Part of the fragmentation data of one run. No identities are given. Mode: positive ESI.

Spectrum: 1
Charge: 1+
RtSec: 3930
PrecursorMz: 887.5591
# m/z|rel. int.
184.0724|310
185.0764|35
203.0511|21
265.0070|42
265.2503|25
283.0175|1000
343.2610|21
605.5468|189
627.5294|34

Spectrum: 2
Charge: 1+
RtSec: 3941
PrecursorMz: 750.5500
# m/z|rel. int.
183.9890|52
359.2449|79
361.2443|165
364.2474|1000
365.2328|68
366.2511|27
385.3627|22
386.3615|26
387.2721|444
390.2670|765
392.2745|295
609.5620|104
626.5949|52
707.5939|34
732.5767|331
733.5775|27

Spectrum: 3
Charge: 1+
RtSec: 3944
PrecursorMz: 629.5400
# m/z|rel. int.
163.1874|26
173.1004|21
175.1776|23
189.1938|21
201.1502|28
203.0943|27
215.1396|23
267.2280|46
269.1721|27
270.2343|21
271.2099|91
289.2041|74
327.3143|35
341.2976|1000
342.2901|425
343.3123|265
345.2656|246
346.2908|25
555.4786|32
611.5371|41
612.5684|28

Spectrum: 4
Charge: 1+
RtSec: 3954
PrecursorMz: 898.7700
# m/z|rel. int.
313.2361|31
314.2135|31
549.5418|90
550.5295|229
551.5367|203
575.5505|47
576.5373|131
577.5395|137
597.5175|27
598.5393|100
599.5345|119
624.5563|76
625.5486|138
626.5555|87
627.5667|121
652.5778|75
653.5768|118
863.8389|52
880.7775|20
881.8026|1000

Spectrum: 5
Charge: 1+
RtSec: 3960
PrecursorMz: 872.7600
# m/z|rel. int.
313.2326|29
314.3162|31
523.5381|72
524.4995|177
525.5173|142
549.5334|106
550.5375|259
551.5312|247
572.5265|26
573.5398|201
575.5689|122
597.5374|34
598.5464|140
599.5392|190
600.5456|34
601.5630|188
603.5858|99
625.5534|27
626.5753|117
627.5685|186
837.7796|60
855.7909|1000

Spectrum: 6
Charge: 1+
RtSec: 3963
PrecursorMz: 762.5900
# m/z|rel. int.
183.9969|1000
185.0101|235
186.0133|116
378.3617|30
577.5341|365
621.5938|31
744.7510|20

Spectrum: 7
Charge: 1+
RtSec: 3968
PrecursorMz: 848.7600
# m/z|rel. int.
545.5309|21
547.5102|170
548.5121|531
549.5072|667
550.5046|129
551.5150|141
563.5107|27
574.5257|37
575.5441|406
576.5476|752
577.5479|1000
578.5651|39
579.5371|38
593.4716|31
601.6906|31
602.5536|104
603.5594|167
604.5913|73
605.5859|104
813.7859|44
830.7402|76
831.7906|473

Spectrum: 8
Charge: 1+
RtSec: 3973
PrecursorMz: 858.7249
# m/z|rel. int.
184.0278|1000
283.0112|257
537.5223|136
549.5891|151
559.5734|260
561.5605|142
563.6155|288
573.6050|219
577.5500|907
585.5321|274
587.5344|143
589.5625|389
599.5927|212
601.6403|127
603.6309|308
613.6448|84
673.5622|106
717.8285|131
771.6411|90
799.6657|123
823.7953|195
841.7277|949

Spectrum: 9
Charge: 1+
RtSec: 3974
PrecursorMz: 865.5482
# m/z|rel. int.
340.0024|98
473.5215|583
491.5246|1000
848.4398|125

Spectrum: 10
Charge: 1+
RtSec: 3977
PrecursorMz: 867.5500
# m/z|rel. int.
339.9783|154
341.0298|62
341.9884|87
473.5298|526
474.5326|307
475.5422|667
491.5297|876
492.5483|550
493.5555|1000
585.6185|31
607.5417|20
611.6606|22
682.6351|25
782.6390|426
807.7098|97
808.7273|210
849.6703|88
850.5635|263

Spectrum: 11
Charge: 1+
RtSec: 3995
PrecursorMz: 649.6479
# m/z|rel. int.
127.0377|168
141.0722|172
155.0905|239
169.1245|296
183.1052|384
197.1536|305
211.2192|394
225.1313|412
239.1674|729
253.2949|301
267.3020|352
281.3242|155
295.3240|197
297.2604|550
337.4171|580
339.2980|498
367.3545|204
375.3864|832
393.3777|965
593.4230|493
631.6703|1000
632.6003|359

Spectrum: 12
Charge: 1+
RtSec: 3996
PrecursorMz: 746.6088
# m/z|rel. int.
184.0282|1000
184.8186|43
605.5742|885
606.4101|23
703.5038|193
704.5624|30
728.6457|27

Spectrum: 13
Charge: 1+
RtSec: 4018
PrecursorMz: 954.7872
# m/z|rel. int.
351.1861|81
603.6605|32
604.6752|55
605.6864|26
607.5855|42
609.5659|623
622.7087|23
624.4671|36
625.5518|331
626.5681|590
644.5504|23
648.6570|27
649.6188|53
650.5884|67
670.9031|47
671.6145|471
672.5657|1000
673.5621|91
697.5520|687
698.5687|80
937.1550|43
937.8834|387

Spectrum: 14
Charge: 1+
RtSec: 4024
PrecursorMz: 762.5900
# m/z|rel. int.
184.0002|1000
184.9958|248
185.9822|106
378.3381|31
577.5496|287
621.5410|30
744.6548|39

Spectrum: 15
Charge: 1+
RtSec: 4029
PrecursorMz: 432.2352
# m/z|rel. int.
209.0717|22
312.3371|72
313.2369|31
318.0138|21
318.9390|79
319.9430|25
320.9972|263
321.9968|61
322.8927|306
340.0516|28
343.0267|63
344.1039|43
345.1309|42
376.3215|30
396.3749|22
413.4478|54
414.2124|131
415.2184|1000
416.0306|26

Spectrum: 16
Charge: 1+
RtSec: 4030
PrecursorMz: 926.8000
# m/z|rel. int.
576.4817|56
577.5400|81
578.5446|102
579.5445|132
580.5573|30
603.5292|43
604.5438|130
605.5746|143
625.5381|50
626.5374|134
627.5442|171
651.5227|24
652.5225|82
653.5717|136
654.6519|27
655.5553|45
891.7963|60
908.7933|24
909.8105|1000
910.4120|25

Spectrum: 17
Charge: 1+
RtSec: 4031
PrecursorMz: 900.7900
# m/z|rel. int.
549.5917|26
550.5210|86
551.5335|73
552.6398|23
553.6057|38
554.5809|37
577.5673|99
578.5668|218
579.5911|225
599.5408|24
600.5576|50
601.5662|106
603.5994|37
625.5854|32
626.6014|104
627.5953|149
628.5861|51
629.6112|59
655.6116|29
865.8330|63
882.9954|30
883.8262|1000

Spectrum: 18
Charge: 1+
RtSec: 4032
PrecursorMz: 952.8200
# m/z|rel. int.
603.5872|84
604.6061|202
605.5802|204
651.6034|71
652.6010|255
653.6117|321
655.5910|23
917.8555|47
935.8873|1000

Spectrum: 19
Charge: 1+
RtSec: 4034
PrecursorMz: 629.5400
# m/z|rel. int.
145.0542|29
163.0968|29
175.1178|31
187.1232|23
189.1861|30
201.1306|26
203.0906|30
267.2062|69
269.2977|23
271.2705|101
289.2409|72
327.3273|38
339.3958|30
341.3018|1000
342.3047|463
343.2809|281
345.2555|303
346.2649|36
555.5937|34
573.6418|25
611.5226|60
612.5958|46

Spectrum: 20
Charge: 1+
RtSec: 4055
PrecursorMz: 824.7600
# m/z|rel. int.
522.5220|25
523.5313|355
524.5402|945
525.5100|756
526.1536|29
549.5372|304
550.5450|948
551.5348|976
552.5505|90
553.5449|75
577.6058|260
578.5689|870
579.5740|1000
806.8007|64
807.7935|224

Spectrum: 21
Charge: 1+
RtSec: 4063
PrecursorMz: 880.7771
# m/z|rel. int.
311.2148|46
535.5558|992
575.5439|88
576.5624|65
577.6110|32
579.6356|34
597.5259|1000
598.5377|969
599.5377|373
600.5628|239
601.5750|47
602.6332|29
603.6638|41
604.5504|29
609.5610|154
621.5396|86
623.5364|559
624.5627|328
625.5574|454
626.5710|383
821.7995|101
863.8160|490

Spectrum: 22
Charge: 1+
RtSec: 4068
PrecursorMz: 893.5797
# m/z|rel. int.
339.9711|111
389.4186|21
501.5589|688
519.5486|1000
636.6269|22
808.7057|27
876.4556|83

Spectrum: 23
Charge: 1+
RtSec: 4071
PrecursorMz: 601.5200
# m/z|rel. int.
135.0426|110
149.0640|119
161.0820|71
163.0611|143
175.1068|83
177.1030|64
189.1199|66
245.1942|266
247.1827|142
263.1900|549
265.2219|645
301.2007|76
313.2545|100
319.2335|1000
321.2681|163
337.2451|171
339.2658|540
345.2822|74
509.4642|164
527.4915|518
545.5016|498
583.5131|171

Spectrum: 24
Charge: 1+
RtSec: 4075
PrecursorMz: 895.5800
# m/z|rel. int.
339.9830|108
341.0341|45
342.1384|54
501.5823|428
502.5884|363
503.5828|777
519.5997|615
520.6010|466
521.6097|1000
549.5733|61
550.5694|73
610.5443|45
612.6542|38
613.6845|107
625.6644|56
635.6355|111
637.9249|30
639.6633|112
810.7680|103
836.7783|37
877.9609|123
878.8275|225

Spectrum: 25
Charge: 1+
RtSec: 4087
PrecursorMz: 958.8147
# m/z|rel. int.
287.0182|71
597.5814|52
598.6880|47
611.6075|347
613.7906|123
625.6310|155
626.6525|423
650.5568|64
651.6129|100
654.6543|68
673.5718|47
674.6627|65
675.5901|506
676.5805|1000
677.6138|137
678.6870|56
699.6613|78
701.6353|89
703.5536|49
704.6227|79
899.9409|74
941.8477|817

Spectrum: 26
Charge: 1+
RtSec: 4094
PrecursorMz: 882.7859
# m/z|rel. int.
184.0724|1000
211.9821|34
217.1685|40
265.7965|31
283.0174|210
286.9889|89
385.1260|35
422.4256|35
433.7711|38
559.5786|43
635.8642|33
795.4835|59

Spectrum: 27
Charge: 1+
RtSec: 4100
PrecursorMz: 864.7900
# m/z|rel. int.
549.6031|35
550.5439|84
551.5999|87
562.5857|27
563.5693|312
564.5616|942
565.5597|1000
566.5425|35
576.5856|72
577.5644|277
578.5800|685
579.5852|793
589.5949|147
590.5862|549
591.5792|732
592.5533|146
593.5925|156
603.5787|29
604.5963|119
605.5794|164
619.5981|43
847.8359|508

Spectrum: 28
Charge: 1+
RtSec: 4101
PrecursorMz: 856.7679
# m/z|rel. int.
184.0507|40
313.2269|25
509.5189|677
510.1863|28
535.5602|76
573.5156|31
583.6496|23
597.6196|94
598.4703|20
599.5557|109
601.5982|25
611.5818|290
769.6490|24
797.7082|22
839.8124|1000

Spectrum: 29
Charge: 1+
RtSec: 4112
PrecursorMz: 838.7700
# m/z|rel. int.
524.5973|47
536.5175|68
537.5236|180
538.5267|378
539.5388|369
549.5344|56
550.5206|171
551.5336|310
552.5504|388
553.5566|411
563.5352|217
564.5447|819
565.5432|1000
566.5379|96
567.5594|88
577.5760|61
578.5395|244
579.5587|329
592.5778|135
593.5675|176
653.6060|193
821.7985|203

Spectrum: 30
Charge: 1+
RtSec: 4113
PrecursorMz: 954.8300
# m/z|rel. int.
577.5616|34
578.5657|80
579.5567|59
604.5834|69
605.6066|86
606.6067|56
607.6152|66
608.6051|28
626.5961|27
627.6484|51
632.6242|46
633.6149|39
652.5991|51
653.6140|84
654.6373|138
655.5972|179
671.5660|30
673.5844|28
680.6216|58
681.6465|96
919.8729|62
937.8918|1000

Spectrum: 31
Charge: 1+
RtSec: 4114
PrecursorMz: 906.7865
# m/z|rel. int.
93.0105|97
109.0901|103
149.1530|105
153.0104|96
154.9319|125
155.1204|106
184.0723|1000
207.8836|115
299.3112|115
306.7287|147
552.5106|251
593.4861|114
595.3487|127
600.4895|203
602.5038|127
627.5335|149
628.5334|330
642.3005|120
649.5090|229
650.5204|563
895.9120|123

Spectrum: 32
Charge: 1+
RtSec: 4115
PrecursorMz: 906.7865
# m/z|rel. int.
355.2510|17
573.6111|63
574.5496|82
599.6038|25
600.6149|24
604.5638|40
605.5709|126
606.5703|131
607.5928|115
621.6237|55
622.5729|51
623.5007|75
624.4816|59
625.6580|57
628.6157|30
646.7057|17
649.5304|355
650.5707|286
678.6373|17
847.7325|21
889.7792|72
906.7794|1000

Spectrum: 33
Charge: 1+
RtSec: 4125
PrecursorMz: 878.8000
# m/z|rel. int.
550.5641|40
551.5448|34
577.6071|296
578.5941|985
579.5636|1000
580.2021|56
603.6133|102
604.6101|404
605.5963|523
606.5725|22
633.6204|24
861.8723|299

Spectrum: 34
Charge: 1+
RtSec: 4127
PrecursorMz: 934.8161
# m/z|rel. int.
287.0418|88
311.2979|95
587.6832|118
589.7115|804
605.5993|75
606.7233|83
624.7023|72
626.6478|196
629.6086|81
630.6547|148
635.6573|171
648.6572|67
649.6646|242
650.6573|234
651.6171|699
652.6320|542
653.8971|74
674.6367|390
675.5784|303
677.6332|112
916.9669|129
917.8885|1000

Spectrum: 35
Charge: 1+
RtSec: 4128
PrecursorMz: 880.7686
# m/z|rel. int.
550.6643|27
571.5388|42
577.5694|136
578.5813|95
579.5726|249
580.5852|312
581.5694|203
595.5166|95
597.6077|22
599.5507|1000
603.6120|64
604.5916|39
605.5832|99
606.6018|159
607.5831|133
621.5418|27
623.5561|674
624.5303|24
625.5727|511
653.6674|22
821.7347|28
863.8356|145

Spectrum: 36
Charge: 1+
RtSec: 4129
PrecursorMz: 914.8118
# m/z|rel. int.
563.6030|24
565.5428|43
577.5383|225
591.5688|228
601.6074|69
603.5615|43
605.5810|141
613.5218|157
615.5448|286
617.5319|46
627.5544|129
629.6269|88
632.6119|22
641.6539|211
879.7820|176
896.8850|22
897.8303|1000
914.8042|608

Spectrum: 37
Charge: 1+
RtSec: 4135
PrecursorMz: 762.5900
# m/z|rel. int.
183.9915|1000
184.9878|263
186.0589|99
378.3176|45
577.5291|259
621.6672|27
744.4903|28

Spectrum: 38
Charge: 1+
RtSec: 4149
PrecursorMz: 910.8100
# m/z|rel. int.
282.9601|215
284.0465|34
313.2409|97
314.3535|82
369.4501|33
564.6296|46
565.6370|43
579.5927|126
580.5740|217
625.6274|127
626.5425|279
627.5584|128
628.6320|188
649.7486|208
650.5568|1000
651.6118|97
652.5931|36
653.5728|109
654.6401|196
892.8669|192
893.7762|114
910.7972|549

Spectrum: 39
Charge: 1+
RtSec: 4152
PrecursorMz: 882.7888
# m/z|rel. int.
95.0859|174
98.0057|108
109.1001|133
122.8501|110
139.0516|103
184.0721|428
265.2501|129
306.7491|103
340.1800|117
379.6661|108
478.8995|111
576.5084|190
576.6460|108
577.5129|516
578.5211|905
599.4962|743
600.5027|1000
603.5287|192
604.5381|517
625.5167|239
626.5175|552
689.0037|132

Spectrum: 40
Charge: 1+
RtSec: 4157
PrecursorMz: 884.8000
# m/z|rel. int.
283.0432|53
535.5512|120
537.5739|208
538.5595|596
539.5840|484
598.5765|45
599.6349|91
600.5808|126
601.6046|209
602.6234|72
603.6370|46
610.6310|74
611.6419|152
613.6544|48
624.5788|45
625.6080|178
626.5822|194
627.5591|329
628.5179|56
629.6356|38
866.7507|42
867.8113|1000

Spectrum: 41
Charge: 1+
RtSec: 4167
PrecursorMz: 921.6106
# m/z|rel. int.
340.0049|110
529.6229|734
547.6156|1000
611.6658|37
625.5735|116
639.5808|205
653.6525|21
903.7126|43
904.6667|114

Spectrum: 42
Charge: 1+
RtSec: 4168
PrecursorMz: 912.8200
# m/z|rel. int.
283.0404|232
554.6481|50
563.7520|76
564.7458|78
565.6778|102
578.6635|47
591.6169|52
605.7105|57
606.6780|135
627.6111|396
628.6158|1000
629.6913|129
630.6920|239
631.6758|102
650.5477|56
651.5961|157
652.6387|583
656.7305|80
800.8690|78
842.7379|44
894.8735|945
895.9279|574

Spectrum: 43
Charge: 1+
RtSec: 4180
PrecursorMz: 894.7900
# m/z|rel. int.
313.2440|151
314.2334|96
563.5861|621
564.5948|1000
593.5739|115
594.6294|97
595.7147|85
599.6404|105
611.6116|295
612.5894|474
613.5729|325
625.5659|137
627.5809|78
638.6003|61
639.5838|130
640.6144|94
651.5643|126
652.6166|284
653.6130|81
654.6403|202
876.8650|131
877.8494|98

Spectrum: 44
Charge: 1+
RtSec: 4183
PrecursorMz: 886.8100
# m/z|rel. int.
282.9556|76
537.5673|99
538.5457|258
539.5732|177
565.6016|35
580.5445|24
587.6225|45
589.6850|46
601.6645|37
602.6587|39
603.5576|26
604.5237|27
612.5959|88
613.5612|104
626.6401|60
627.5691|73
628.6401|30
629.5507|44
630.5964|40
641.6661|22
868.8509|80
869.8449|1000

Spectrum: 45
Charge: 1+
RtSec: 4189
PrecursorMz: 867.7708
# m/z|rel. int.
295.2026|37
313.2120|149
369.3497|39
537.5514|1000
564.6125|36
565.5280|78
566.5282|117
567.5649|104
568.5568|87
578.5750|56
579.5861|130
580.6713|91
592.5724|93
593.6063|189
594.5834|157
611.5826|526
625.5576|156
627.5821|179
639.6551|65
782.6286|52
849.8579|74
850.8849|52

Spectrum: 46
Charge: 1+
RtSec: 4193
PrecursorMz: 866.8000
# m/z|rel. int.
551.5679|72
552.5572|191
553.5520|146
563.5911|113
564.5610|355
565.5620|499
566.5913|616
567.5880|665
577.5933|166
578.5851|602
579.5884|714
580.6031|184
581.5810|215
591.6143|211
592.6033|821
593.6068|1000
594.5522|27
605.6569|29
606.6636|83
607.6127|121
621.7238|35
849.8710|250

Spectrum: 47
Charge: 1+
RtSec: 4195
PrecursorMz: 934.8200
# m/z|rel. int.
184.0731|306
215.0138|214
283.0176|678
286.9881|621
337.0320|207
462.1089|326
579.5256|349
580.5341|404
602.5133|395
627.5358|362
628.5271|530
650.5142|1000
652.5396|301
656.5780|272
673.0091|219
678.5461|597
734.3458|269
746.3653|257
883.6823|185
883.7802|192
903.0322|207

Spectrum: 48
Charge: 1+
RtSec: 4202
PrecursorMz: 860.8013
# m/z|rel. int.
93.0801|22
97.1007|36
165.2058|26
181.9036|24
184.0724|1000
185.0761|142
186.0775|39
207.9971|53
221.9335|22
236.0277|61
283.0174|289
284.0208|55
347.0904|23
429.3013|29
445.4330|22
530.8408|31
537.8675|22
578.5182|66
650.3845|29
659.1966|22
659.2580|23

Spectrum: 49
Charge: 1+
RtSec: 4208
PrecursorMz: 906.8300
# m/z|rel. int.
577.5591|111
578.5598|360
579.5532|352
603.5756|93
604.5812|346
605.5884|614
606.5795|841
607.5793|1000
631.5945|54
632.6125|225
633.5946|307
889.8210|418

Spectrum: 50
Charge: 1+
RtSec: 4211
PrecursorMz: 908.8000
# m/z|rel. int.
577.6136|135
578.5897|305
579.6202|220
580.6202|265
581.6331|167
604.6758|123
605.5987|339
606.6047|691
607.6140|1000
608.6216|955
609.6083|526
623.6113|194
625.5808|182
626.6710|134
627.5627|180
633.7144|115
634.6507|221
635.6889|189
648.6216|116
651.5485|144
890.5344|112
891.9188|606

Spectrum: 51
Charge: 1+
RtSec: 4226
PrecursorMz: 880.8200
# m/z|rel. int.
551.5541|44
552.5712|124
553.5669|102
577.6035|208
578.5988|734
579.5822|1000
580.5921|555
581.6065|608
605.6385|190
606.6294|730
607.5966|913
608.2766|42
635.6339|26
863.8674|183

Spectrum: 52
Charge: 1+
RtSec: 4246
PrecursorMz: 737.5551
# m/z|rel. int.
184.0158|568
185.1227|132
186.0531|147
263.2343|1000
283.2957|70
321.1852|66
378.3060|163
475.4057|96
480.3795|63
583.5792|83
584.7125|66
601.5753|321
602.4871|67
613.5704|268
653.7112|72
663.5582|369
664.5018|104
677.5851|79
695.2728|72
702.6283|91
719.8484|548
720.6257|156

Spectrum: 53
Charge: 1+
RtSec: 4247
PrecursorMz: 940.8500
# m/z|rel. int.
310.3446|51
552.5944|60
591.6613|179
592.7012|71
593.6084|149
613.6153|94
628.5909|47
630.6938|79
631.6594|42
639.5801|42
641.5892|92
653.6214|60
655.7054|51
656.6316|223
657.7022|54
658.9616|44
659.6931|121
683.5505|65
684.6768|75
856.5790|45
923.0669|335
923.9050|1000

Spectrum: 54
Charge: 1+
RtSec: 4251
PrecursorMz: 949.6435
# m/z|rel. int.
340.0411|58
363.3393|23
419.2703|35
557.7369|968
558.7924|23
575.0243|47
575.6594|1000
603.6329|23
604.5913|65
611.5182|26
630.6323|24
639.6741|23
667.7390|86
931.9558|34
932.7855|115

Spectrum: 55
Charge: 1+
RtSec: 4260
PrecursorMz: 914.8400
# m/z|rel. int.
283.0539|191
289.2564|176
565.6906|93
566.7597|130
567.7338|117
593.7451|122
608.7009|261
613.6934|145
615.6257|139
629.6689|169
630.5861|422
631.5836|93
632.6765|101
641.9210|92
653.8848|82
654.7402|99
657.8921|92
658.7246|172
880.0623|89
896.9894|443
897.9080|1000
914.8481|727

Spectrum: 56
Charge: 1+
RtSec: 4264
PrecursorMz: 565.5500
# m/z|rel. int.
113.1228|159
127.0314|165
141.1852|203
151.1783|110
155.1040|293
169.1420|410
183.2016|115
225.1906|304
239.2974|242
253.3033|523
263.3026|189
267.2834|147
281.2783|949
291.3262|387
297.3226|171
307.3719|218
309.2767|1000
324.1862|108
325.3235|303
341.4003|120
547.6907|243
548.4315|234

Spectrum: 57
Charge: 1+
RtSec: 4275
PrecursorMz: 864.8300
# m/z|rel. int.
463.2828|39
505.5264|25
509.2260|49
536.6946|25
537.6465|23
540.6667|40
551.5856|127
563.5845|470
564.6052|88
565.5363|778
577.6241|571
579.6415|376
591.5327|1000
592.5842|41
593.6041|77
605.6344|100
619.7278|26
728.6508|28
733.6445|38
782.6799|27
846.4720|56
847.7920|271

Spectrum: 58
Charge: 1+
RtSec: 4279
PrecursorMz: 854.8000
# m/z|rel. int.
551.5533|258
552.5417|780
553.5226|709
554.1974|29
579.5828|291
580.5812|985
581.5466|1000
582.1656|45
608.5982|33
609.6614|35

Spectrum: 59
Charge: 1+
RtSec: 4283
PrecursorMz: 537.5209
# m/z|rel. int.
113.1331|33
137.1221|78
141.1177|102
165.1838|28
183.2326|50
239.2624|101
253.2912|48
263.3286|207
281.2061|760
282.1827|181
285.3508|25
295.2186|22
297.3158|126
299.2220|32
308.6768|27
313.3033|52
502.8446|24
504.1277|259
505.1464|128
509.4041|28
520.0969|1000
521.1926|370

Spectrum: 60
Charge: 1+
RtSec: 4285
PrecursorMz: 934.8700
# m/z|rel. int.
550.4597|87
551.6135|82
577.5228|108
578.5532|360
579.5560|345
604.5601|188
605.5595|329
606.5704|619
607.5747|668
631.5804|118
632.6080|460
633.5975|708
634.6192|779
635.5940|1000
659.7567|66
660.6591|292
661.6395|366
662.6346|49
663.6901|59
688.6502|52
689.7329|49
917.8902|647

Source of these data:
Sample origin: Homo sapiens
Instrument: LTQ Orbitrap Velos
Preparation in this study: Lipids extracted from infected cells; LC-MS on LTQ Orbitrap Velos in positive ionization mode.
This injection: strain: 2B4; material: cells; treatment: mock infection; time: 48 h post-infection; dose: MOI 5; method: lipidomics, positive ionization, LTQ Orbitrap Velos
Title: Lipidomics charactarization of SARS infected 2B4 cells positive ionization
